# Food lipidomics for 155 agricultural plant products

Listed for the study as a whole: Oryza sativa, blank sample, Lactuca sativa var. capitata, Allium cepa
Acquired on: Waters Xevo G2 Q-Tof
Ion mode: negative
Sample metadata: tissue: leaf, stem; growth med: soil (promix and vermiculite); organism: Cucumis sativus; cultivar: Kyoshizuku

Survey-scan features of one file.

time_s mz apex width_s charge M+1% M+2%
376 761.5866 2.5e2 2 - - -
376 148.0523 2.2e2 3 - - -
376 106.0444 3.5e2 2 - - -
376 734.4719 3.2e2 2 - - -
376 144.8852 2.7e2 5 - - -
376 800.5428 2.0e2 3 - - -
377 887.6871 4.5e2 2 - - -
377 934.7294 3.2e2 4 - - -
377 535.5033 2.9e2 3 - - -
377 324.7218 2.1e2 1 - - -
377 322.7151 1.9e2 2 - - -
377 937.5474 5.3e2 4 - - -
377 915.6706 4.2e2 2 - - -
377 697.4900 2.6e2 2 - - -
377 159.9765 1.9e2 1 - - -
377 935.7255 2.2e2 2 - - -
377 587.5156 2.0e2 2 - - -
378 134.0352 2.5e2 3 - - -
378 160.0523 2.1e2 3 - - -
378 299.2019 6.4e2 1 - - -
378 670.4590 5.4e2 4 - - -
378 692.4320 2.7e2 5 - - -
378 910.6151 2.1e2 3 - - -
378 123.0604 1.9e2 2 - - -
378 754.4271 3.9e2 1 - - -
378 826.6343 3.7e2 3 - - -
379 694.4533 5.1e2 7 - - -
379 199.8065 3.7e2 3 - - -
379 875.6635 2.7e2 3 - - -
379 939.5387 2.0e2 2 - - -
379 320.7121 3.7e2 3 - - -
379 820.6032 3.1e2 2 - - -
379 764.6086 2.8e2 2 - - -
380 107.0254 2.6e2 5 - - -
380 497.4583 2.6e2 2 - - -
380 887.6781 2.5e2 5 - - -
381 199.8014 3.5e2 3 - - -
381 1058.7664 6.8e2 5 1 36 -
381 195.8117 5.4e2 5 - - -
381 101.9339 2.5e2 6 - - -
382 868.5989 5.6e2 3 - - -
382 915.6935 2.1e2 3 - - -
382 774.6707 4.9e2 4 - - -
382 1463.9211 3.6e2 3 - - -
382 586.5055 2.8e2 3 - - -
382 453.4512 4.4e2 1 - - -
382 144.8814 4.1e2 3 - - -
382 871.6455 3.7e2 2 1 47 -
382 1056.7754 2.2e2 2 - - -
382 749.6539 2.1e2 4 - - -
383 1057.7605 7.0e2 4 - - -
383 559.4727 2.6e2 3 - - -
383 694.4425 4.6e2 2 - - -
383 716.6309 4.2e2 3 - - -
383 743.6486 3.7e2 3 - - -
383 1048.7144 2.8e2 2 - - -
383 870.6478 7.8e2 3 - - -
383 197.8091 7.3e2 9 - - -
383 691.4375 6.9e2 4 - - -
383 829.6439 6.1e2 5 - - -
383 886.6758 5.0e2 1 - - -
383 710.6677 4.9e2 2 - - -
383 1463.9037 2.5e2 2 - - -
383 800.5510 3.3e2 3 - - -
383 201.9560 2.2e2 2 - - -
384 195.8079 4.2e2 2 - - -
384 187.9400 2.0e2 2 - - -
384 559.4837 1.9e2 2 - - -
384 746.6370 6.8e2 2 - - -
384 748.6540 3.6e2 5 - - -
384 692.4433 3.4e2 6 - - -
384 854.6390 2.1e2 2 - - -
384 840.6573 7.0e2 3 - - -
384 711.6603 2.4e2 2 - - -
384 758.4567 4.4e2 2 - - -
384 754.4389 3.0e2 3 - - -
384 137.0121 2.4e2 2 - - -
385 1056.7742 2.9e2 2 - - -
385 764.6139 2.8e2 3 1 60 -
385 159.9789 2.7e2 6 - - -
385 1464.9071 1.9e2 7 - - -
385 124.0515 2.3e2 2 - - -
385 853.6532 6.1e2 2 - - -
385 1084.7816 2.8e2 2 - - -
385 773.6547 5.0e2 1 - - -
385 842.6454 2.0e2 2 - - -
386 299.1972 4.7e2 1 - - -
386 1083.7824 2.1e2 2 - - -
386 729.6364 4.7e2 6 - - -
386 938.5381 3.3e2 5 - - -
386 851.6642 1.9e2 4 - - -
386 722.6645 6.8e2 3 - - -
386 842.5992 2.8e2 2 - - -
386 673.4719 2.3e2 4 - - -
387 820.6345 3.4e2 3 - - -
387 730.6371 4.8e2 4 1 58 -
387 696.4713 2.0e2 1 - - -
387 764.5933 3.0e2 2 - - -
387 1440.8913 2.0e2 2 - - -
388 123.0569 2.7e2 9 - - -
388 840.5724 2.7e2 6 1 76 -
388 107.0253 2.3e2 2 - - -
388 231.9308 1.9e2 3 - - -
388 951.5229 2.9e2 3 - - -
388 939.5274 2.8e2 3 - - -
388 821.6601 2.4e2 1 - - -
388 1463.9072 2.0e2 3 - - -
388 694.4535 6.2e2 2 - - -
388 757.6614 5.0e2 2 - - -
388 883.6695 4.0e2 2 1 35 -
388 692.4369 3.9e2 1 - - -
388 855.6568 3.0e2 2 - - -
389 142.8834 2.9e2 4 - - -
389 853.6497 5.8e2 3 - - -
389 477.4636 5.8e2 2 - - -
389 937.5363 4.2e2 2 - - -
389 523.5211 2.4e2 3 - - -
390 728.6398 6.6e2 1 - - -
390 195.8128 5.2e2 8 - - -
390 221.8450 3.3e2 1 - - -
390 136.0513 2.9e2 2 - - -
390 732.4507 3.8e2 5 - - -
390 101.9356 2.1e2 2 - - -
391 853.6382 6.2e2 1 - - -
391 478.4683 2.0e2 1 - - -
391 940.7025 5.0e2 2 - - -
391 694.4480 4.0e2 2 - - -
391 842.5994 2.8e2 3 - - -
391 137.0374 2.2e2 2 - - -
391 200.8590 2.1e2 2 - - -
391 886.7000 7.9e2 3 1 34 -
391 734.4699 3.4e2 2 - - -
391 255.8242 1.9e2 2 - - -
392 765.6221 6.5e2 2 - - -
392 801.5623 3.2e2 2 - - -
392 876.6593 3.1e2 3 - - -
392 696.4839 2.2e2 1 - - -
392 764.6075 3.8e2 3 - - -
392 952.6294 2.6e2 2 - - -
392 876.6297 3.6e2 3 - - -
392 875.6488 2.8e2 3 - - -
392 841.5889 2.4e2 2 - - -
393 869.6208 3.4e2 2 - - -
393 1445.9277 3.2e2 2 - - -
393 937.5413 4.9e2 11 - - -
393 299.2012 4.8e2 5 - - -
393 845.6965 3.9e2 3 1 38 -
393 144.8814 5.5e2 2 - - -
393 672.4671 6.6e2 4 - - -
393 320.7188 4.2e2 1 - - -
393 951.5078 2.4e2 3 - - -
394 867.6684 6.5e2 2 - - -
394 195.8136 4.2e2 2 - - -
394 1033.7748 4.0e2 2 - - -
394 870.6139 2.9e2 4 - - -
394 137.0107 2.2e2 2 - - -
394 840.5753 4.2e2 3 - - -
394 148.0510 3.6e2 2 - - -
394 769.3626 2.9e2 1 - - -
394 613.5247 4.9e2 5 - - -
394 868.6150 4.1e2 4 - - -
394 199.8077 3.6e2 2 - - -
394 322.7179 3.4e2 6 - - -
394 1440.9029 3.0e2 2 - - -
394 142.8848 2.9e2 4 - - -
394 953.6281 2.4e2 3 - - -
394 322.7122 4.0e2 2 - - -
394 139.0105 2.3e2 2 - - -
395 670.4511 5.2e2 5 - - -
395 1465.8991 3.7e2 3 - - -
395 1417.9320 5.1e2 4 1 75 49
395 130.0430 3.8e2 3 - - -
395 747.4949 4.2e2 4 - - -
395 938.5353 3.6e2 4 - - -
395 121.0372 2.0e2 2 - - -
396 613.5159 4.5e2 5 - - -
396 299.2003 4.5e2 2 - - -
396 320.7145 2.4e2 2 - - -
396 159.9755 2.2e2 2 - - -
396 137.0080 3.1e2 3 - - -
396 125.0357 2.9e2 2 - - -
396 845.7142 2.4e2 2 - - -
396 938.5479 6.7e2 2 1 50 -
396 650.4972 3.9e2 4 - - -
396 757.6691 6.8e2 4 1 55 18
396 136.0522 3.0e2 1 - - -
396 101.9351 1.9e2 2 - - -
397 1418.9402 3.9e2 4 - - -
397 770.6785 3.0e2 2 - - -
397 842.6625 3.5e2 4 - - -
397 671.5461 3.3e2 3 - - -
397 123.0582 3.4e2 2 - - -
397 800.5507 2.1e2 3 - - -
397 870.6309 2.1e2 4 - - -
397 651.5084 2.9e2 2 - - -
397 134.0369 2.6e2 5 - - -
397 106.0423 2.3e2 3 - - -
398 672.4659 4.0e2 3 - - -
398 721.4720 2.5e2 3 - - -
398 589.5047 5.1e2 2 - - -
398 697.4835 3.6e2 2 - - -
398 754.4314 2.3e2 2 - - -
398 758.4576 2.0e2 3 - - -
398 730.6470 5.4e2 2 - - -
398 741.6866 4.4e2 2 - - -
398 884.6590 2.0e2 2 - - -
398 767.4071 2.8e2 2 - - -
398 879.6561 2.4e2 2 - - -
399 537.5274 5.1e2 3 - - -
399 868.6056 4.0e2 3 - - -
399 197.8057 3.8e2 2 - - -
399 224.9011 2.3e2 2 - - -
399 757.4571 2.3e2 2 - - -
399 842.5788 2.0e2 3 - - -
399 320.7193 3.8e2 3 - - -
399 770.6914 3.0e2 3 - - -
399 142.8822 2.4e2 2 - - -
399 755.4267 2.1e2 2 - - -
399 888.7104 7.6e2 4 1 63 -
399 877.6639 3.4e2 3 - - -
399 765.6159 3.2e2 7 - - -
399 951.5257 2.8e2 1 - - -
399 101.9338 2.3e2 3 - - -
399 1442.9166 5.2e2 4 - - -
399 904.6962 3.4e2 2 - - -
399 144.8840 3.1e2 1 - - -
399 124.0474 2.8e2 3 - - -
399 322.7158 2.4e2 3 - - -
399 734.4603 1.9e2 3 - - -
400 764.6021 5.5e2 2 - - -
400 1418.9156 4.8e2 4 - - -
400 866.6564 2.8e2 2 - - -
400 769.6660 3.5e2 4 - - -
400 867.6640 3.0e2 2 - - -
400 938.5331 3.5e2 4 1 75 -
400 1439.9124 2.3e2 4 - - -
401 1445.9524 6.6e2 5 - - -
401 672.4805 5.6e2 2 - - -
401 764.6127 3.8e2 2 - - -
401 896.6695 3.4e2 3 - - -
401 219.8456 2.2e2 2 - - -
401 199.8066 4.4e2 6 - - -
401 753.6677 6.6e2 1 - - -
401 841.5856 4.5e2 1 - - -
401 752.6787 4.3e2 5 - - -
401 904.6805 2.3e2 2 - - -
401 772.6639 4.6e2 3 1 59 -
402 696.4720 3.9e2 2 - - -
402 121.0393 3.4e2 3 - - -
402 754.4359 3.2e2 2 - - -
402 953.5378 2.2e2 3 - - -
402 670.4565 6.4e2 7 - - -
402 692.4381 4.0e2 14 - - -
402 734.4748 3.9e2 2 - - -
402 868.6044 3.7e2 1 - - -
402 1439.8951 2.5e2 2 - - -
403 799.6773 6.4e2 4 1 66 -
403 774.6674 4.4e2 1 - - -
403 695.4651 7.9e2 6 - - -
403 1441.9141 5.8e2 5 1 46 -
403 195.8160 4.2e2 3 - - -
403 732.4453 2.8e2 2 - - -
403 107.0273 2.2e2 2 - - -
404 144.8838 3.5e2 2 - - -
404 834.6389 2.0e2 2 - - -
404 1446.9503 3.4e2 4 - - -
404 732.4544 2.7e2 4 - - -
404 841.5788 2.2e2 3 - - -
404 850.6126 5.9e2 2 - - -
404 697.4876 2.7e2 4 1 52 -
404 1465.8944 4.2e2 2 - - -
404 855.6660 2.4e2 1 - - -
404 159.9783 2.2e2 3 - - -
405 938.5288 3.9e2 4 - - -
405 1419.9128 2.0e2 2 - - -
405 142.8858 2.3e2 3 - - -
405 939.5525 2.0e2 5 - - -
405 320.7289 2.3e2 2 - - -
405 195.8126 6.4e2 2 - - -
405 1417.9244 2.5e2 7 - - -
406 109.0432 6.2e2 3 - - -
406 144.8819 4.0e2 7 - - -
406 737.4269 4.5e2 2 - - -
406 187.9452 2.1e2 2 - - -
406 763.6083 2.8e2 5 1 56 -
406 200.8615 2.2e2 3 - - -
407 840.5897 4.2e2 2 - - -
407 882.7018 3.7e2 2 - - -
407 322.7197 2.3e2 4 - - -
407 1419.9234 4.9e2 1 - - -
407 1441.9365 3.9e2 5 1 57 -
407 767.4184 2.4e2 2 - - -
407 1418.9123 2.0e2 4 - - -
407 134.8967 2.0e2 3 - - -
407 134.0366 3.3e2 3 - - -
407 148.0531 2.1e2 1 - - -
408 692.4435 4.2e2 6 - - -
408 696.4673 3.1e2 3 - - -
408 322.7151 2.5e2 5 - - -
408 939.5360 2.1e2 2 - - -
408 1420.9531 3.6e2 6 - - -
408 162.8894 2.1e2 5 - - -
408 299.2063 4.2e2 10 - - -
408 136.0498 2.6e2 2 - - -
409 672.4693 4.0e2 6 - - -
409 754.4364 2.8e2 2 - - -
409 1439.9062 2.4e2 3 - - -
409 142.8818 2.4e2 3 - - -
409 1468.9593 2.4e2 3 - - -
410 159.9732 4.2e2 2 - - -
410 939.5472 3.0e2 2 - - -
410 106.0387 1.9e2 6 - - -
410 199.8052 4.6e2 4 - - -
410 734.4655 2.6e2 2 - - -
410 137.0343 2.0e2 2 - - -
410 601.5229 3.7e2 2 - - -
410 122.0353 2.4e2 3 - - -
410 125.0362 2.2e2 1 - - -
410 101.9314 3.6e2 2 - - -
410 754.7061 2.2e2 2 - - -
410 754.4514 1.9e2 3 - - -
411 697.4845 2.7e2 3 - - -
411 1035.8250 2.0e2 2 - - -
411 695.4747 7.8e2 10 - - -
411 1419.9543 4.4e2 11 - - -
411 1448.9774 2.6e2 5 - - -
411 1137.8296 2.5e2 1 - - -
411 1420.9268 4.9e2 2 - - -
411 732.4604 3.0e2 3 - - -
412 219.8483 2.4e2 2 - - -
412 734.4576 2.1e2 2 - - -
412 673.4837 2.7e2 1 - - -
412 868.6232 5.6e2 9 - - -
412 299.2012 5.4e2 8 - - -
412 937.5390 3.7e2 7 - - -
412 137.0366 2.2e2 3 - - -
413 697.4779 2.8e2 9 - - -
413 729.4260 2.0e2 2 - - -
413 754.6983 2.4e2 3 - - -
413 763.6116 3.2e2 2 1 36 -
413 124.0532 2.0e2 5 - - -
413 1442.9344 1.9e2 5 - - -
414 846.7185 2.6e2 5 - - -
414 755.4413 2.5e2 5 - - -
415 180.8414 7.8e2 6 - - -
415 1447.9800 7.8e2 4 - - -
415 691.4342 5.3e2 6 - - -
415 481.5048 2.6e2 3 - - -
415 485.2833 2.3e2 3 - - -
415 870.6350 2.2e2 3 - - -
416 121.0389 2.8e2 6 - - -
416 925.6261 5.1e2 5 1 81 27
416 938.5390 3.6e2 6 1 59 -
416 101.9343 2.2e2 9 - - -
417 866.6289 3.0e2 4 - - -
417 692.4474 6.2e2 7 - - -
418 1059.8036 4.0e2 3 - - -
419 672.4750 6.0e2 7 - - -
419 883.7003 6.9e2 2 - - -
419 322.7138 3.0e2 4 - - -
419 697.4905 1.9e2 3 - - -
420 134.8946 5.0e2 2 - - -
420 895.7006 3.8e2 3 - - -
420 299.2053 4.3e2 2 - - -
420 159.9777 2.0e2 7 - - -
420 1037.8179 2.0e2 1 - - -
420 1420.9513 2.3e2 10 - - -
420 842.7197 2.2e2 3 - - -
420 800.5483 2.0e2 3 - - -
421 694.4550 6.3e2 3 - - -
421 1447.9671 5.8e2 2 - - -
421 732.4505 2.8e2 5 - - -
421 142.8825 2.8e2 4 - - -
421 691.4349 7.4e2 2 - - -
421 1443.9647 2.6e2 4 - - -
421 735.4667 2.0e2 3 - - -
421 695.4711 7.0e2 6 - - -
421 195.8090 3.9e2 1 - - -
421 673.4730 3.6e2 1 - - -
421 221.8427 2.7e2 2 - - -
421 160.0501 2.4e2 1 - - -
422 840.5708 5.7e2 2 - - -
422 884.7073 2.8e2 5 - - -
422 136.0527 2.4e2 3 - - -
422 505.5089 6.9e2 2 - - -
422 1445.9875 6.3e2 2 - - -
422 1422.9633 3.0e2 4 - - -
422 951.5233 2.8e2 4 - - -
422 243.8987 2.6e2 2 - - -
423 670.4495 4.1e2 3 - - -
423 1447.9866 5.7e2 1 - - -
423 1445.9633 5.0e2 3 - - -
423 195.8132 4.5e2 2 - - -
423 937.5545 3.7e2 2 - - -
423 322.7207 3.1e2 3 - - -
424 142.8801 3.5e2 4 - - -
424 180.8411 7.2e2 9 - - -
424 790.6060 6.8e2 4 - - -
424 144.8789 3.5e2 6 - - -
424 792.5983 2.4e2 2 - - -
